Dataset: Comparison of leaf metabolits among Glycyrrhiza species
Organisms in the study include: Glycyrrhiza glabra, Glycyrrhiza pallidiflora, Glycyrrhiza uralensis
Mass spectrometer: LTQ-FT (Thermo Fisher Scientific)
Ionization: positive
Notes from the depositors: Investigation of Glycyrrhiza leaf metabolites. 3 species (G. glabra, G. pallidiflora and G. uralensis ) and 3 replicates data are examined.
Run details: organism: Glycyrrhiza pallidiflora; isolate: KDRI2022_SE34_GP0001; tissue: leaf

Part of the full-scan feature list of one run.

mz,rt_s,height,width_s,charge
785.285,1325,4.5e4,10,-
429.197,1325,2.9e4,10,-
401.128,1325,2.0e4,7,-
780.330,1326,4.4e4,10,1
347.134,1326,3.4e4,12,-
424.242,1326,2.9e4,10,1
484.182,1326,2.6e4,13,1
801.250,1326,2.1e4,10,-
380.033,1328,5.1e4,6,-
377.042,1328,4.1e4,17,-
387.122,1328,2.9e4,17,-
235.177,1329,6.0e4,41,-
613.177,1329,5.9e4,16,1
387.116,1329,5.2e4,17,1
378.026,1329,3.9e4,468,-
382.161,1329,3.3e4,16,-
727.174,1329,2.9e4,11,1
480.207,1329,2.8e4,7,-
751.104,1329,2.1e4,23,-
347.134,1331,2.9e4,8,-
311.995,1331,1.9e4,13,-
380.032,1333,6.7e4,14,-
485.163,1333,3.8e4,13,-
379.039,1333,3.2e4,21,-
376.055,1333,3.0e4,20,2
480.208,1335,4.6e4,8,-
368.228,1335,3.4e4,10,-
304.139,1336,2.6e4,8,-
568.297,1336,2.4e4,7,-
236.184,1336,2.0e4,71,-
573.252,1338,2.3e4,10,-
735.103,1338,2.1e4,23,-
554.093,1338,1.9e4,10,2
379.064,1339,1.0e5,28,1
735.139,1339,9.8e4,23,1
730.184,1339,6.0e4,23,1
368.228,1339,6.0e4,7,1
729.259,1339,3.0e4,8,1
376.056,1339,2.4e4,8,-
965.357,1339,2.3e4,28,-
379.054,1339,2.2e4,27,-
374.099,1339,2.1e4,20,-
373.174,1339,2.0e4,11,-
373.184,1340,1.0e5,10,1
585.111,1340,2.5e4,8,-
309.999,1343,4.6e4,7,-
441.100,1343,2.2e4,8,-
235.181,1345,1.0e5,14,1
883.210,1345,4.0e4,20,1
797.176,1345,3.4e4,17,1
1155.278,1346,8.0e4,32,1
717.222,1346,2.5e4,11,-
855.235,1346,2.4e4,8,-
356.192,1347,5.0e4,11,-
339.165,1347,4.6e4,10,1
377.042,1347,4.0e4,8,-
311.995,1347,2.1e4,62,-
655.279,1349,2.7e4,8,-
361.138,1349,2.4e4,10,-
673.196,1350,2.5e4,14,1
317.121,1352,5.8e4,14,1
398.202,1352,4.5e4,27,-
312.165,1352,3.9e4,13,-
380.032,1353,5.6e4,15,-
387.092,1353,2.1e4,13,-
404.119,1356,2.0e4,8,-
380.032,1359,5.5e4,13,-
467.119,1359,3.4e4,14,-
308.001,1361,6.2e4,85,-
387.092,1361,5.2e4,27,1
409.074,1361,5.2e4,26,1
627.156,1361,4.4e4,12,-
379.039,1361,2.9e4,34,-
404.119,1361,2.7e4,24,-
271.188,1365,3.1e4,31,-
403.158,1367,4.0e4,28,-
235.181,1369,8.9e4,11,-
453.187,1371,3.6e4,7,1
405.212,1375,4.3e4,6,1
427.193,1375,4.2e4,7,1
386.596,1375,3.0e4,9,2
1181.281,1375,2.0e4,22,-
377.042,1377,4.0e4,14,-
795.154,1377,3.7e4,24,1
426.597,1377,3.1e4,22,2
405.212,1379,1.0e5,9,1
427.194,1379,9.3e4,7,1
422.239,1379,5.9e4,12,1
795.182,1379,3.9e4,26,1
381.116,1379,2.2e4,7,-
386.608,1379,2.1e4,14,2
813.280,1379,2.0e4,11,-
727.173,1381,2.5e4,10,1
427.182,1381,2.3e4,9,-
743.204,1381,2.0e4,11,-
405.201,1381,1.9e4,10,-
727.209,1383,1.0e5,12,1
376.160,1386,4.0e4,6,-
649.138,1386,3.0e4,14,1
627.129,1386,2.2e4,10,1
